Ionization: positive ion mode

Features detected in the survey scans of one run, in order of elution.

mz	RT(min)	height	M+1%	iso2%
729.444	14.82	4.3e1	-	-
672.409	14.82	6.1e1	-	-
391.280	14.82	4.2e1	-	-
317.210	14.82	4.0e1	-	-
773.395	14.83	7.3e1	-	-
656.294	14.83	6.9e1	-	-
657.289	14.83	5.9e1	-	-
968.586	14.83	4.6e1	-	-
504.233	14.83	4.4e1	-	-
647.396	14.83	3.9e1	-	-
245.882	14.83	3.8e1	-	-
973.549	14.84	1.4e2	-	-
177.053	14.84	6.3e1	-	-
765.478	14.84	5.1e1	-	-
184.987	14.84	5.0e1	-	-
644.451	14.84	4.2e1	-	-
595.470	14.85	7.8e1	-	-
610.452	14.85	6.8e1	-	-
243.885	14.85	6.4e1	-	-
640.287	14.85	6.0e1	-	-
711.353	14.85	5.6e1	-	-
686.287	14.85	5.4e1	-	-
140.990	14.85	4.3e1	-	-
746.456	14.85	4.0e1	-	-
791.433	14.86	9.1e1	-	-
653.290	14.86	7.0e1	-	-
602.435	14.86	5.3e1	-	-
381.237	14.86	4.7e1	-	-
792.517	14.87	1.6e2	-	-
780.538	14.87	1.3e2	-	-
555.370	14.87	9.7e1	-	-
768.484	14.87	6.5e1	-	-
699.417	14.87	6.4e1	-	-
789.933	14.87	5.9e1	-	-
351.128	14.87	4.4e1	-	-
867.401	14.87	4.3e1	-	-
658.298	14.87	4.2e1	-	-
265.250	14.87	4.1e1	-	-
643.266	14.87	3.8e1	-	-
555.363	14.87	1.1e2	-	-
349.129	14.87	1.0e2	-	-
677.362	14.87	9.7e1	-	-
763.470	14.87	9.5e1	-	-
865.405	14.87	4.4e1	-	-
315.193	14.87	4.1e1	-	-
755.435	14.87	3.9e1	-	-
637.259	14.87	3.8e1	-	-
807.541	14.88	1.1e2	-	-
677.354	14.88	9.8e1	-	-
767.494	14.88	8.8e1	-	-
475.298	14.88	6.5e1	-	-
787.482	14.88	5.4e1	-	-
857.405	14.88	4.3e1	-	-
810.404	14.88	3.9e1	-	-
752.478	14.89	1.3e2	-	-
793.524	14.89	8.7e1	-	-
765.462	14.89	6.6e1	-	-
740.508	14.89	4.5e1	-	-
754.503	14.89	4.2e1	-	-
856.399	14.89	4.2e1	-	-
410.695	14.89	4.0e1	-	-
828.530	14.90	8.0e1	-	-
409.695	14.90	7.3e1	-	-
751.386	14.90	6.9e1	-	-
657.289	14.90	5.2e1	-	-
717.399	14.91	1.6e2	-	-
748.481	14.91	1.3e2	-	-
830.508	14.91	1.1e2	-	-
758.414	14.91	1.0e2	-	-
804.490	14.91	6.6e1	-	-
117.961	14.91	5.0e1	-	-
869.385	14.91	4.1e1	-	-
713.443	14.91	3.8e1	-	-
786.475	14.92	1.4e2	-	-
781.479	14.92	7.3e1	-	-
787.492	14.92	6.6e1	-	-
805.509	14.92	5.7e1	-	-
631.394	14.92	5.3e1	-	-
848.511	14.92	4.6e1	-	-
748.477	14.93	1.4e2	-	-
804.504	14.93	6.3e1	-	-
736.487	14.93	5.2e1	-	-
596.478	14.93	4.7e1	-	-
839.511	14.93	4.4e1	-	-
354.328	14.93	4.1e1	-	-
820.464	14.93	8.6e1	-	-
634.415	14.93	6.1e1	-	-
184.986	14.93	4.8e1	-	-
270.280	14.93	4.2e1	-	-
935.565	14.93	4.2e1	-	-
597.430	14.94	1.4e2	-	-
885.470	14.94	9.1e1	-	-
659.378	14.94	6.7e1	-	-
914.496	14.94	3.8e1	-	-
659.234	14.95	1.4e2	-	-
691.439	14.95	1.2e2	-	-
489.351	14.95	1.0e2	-	-
965.500	14.95	8.3e1	-	-
791.525	14.95	5.1e1	-	-
961.568	14.95	4.4e1	-	-
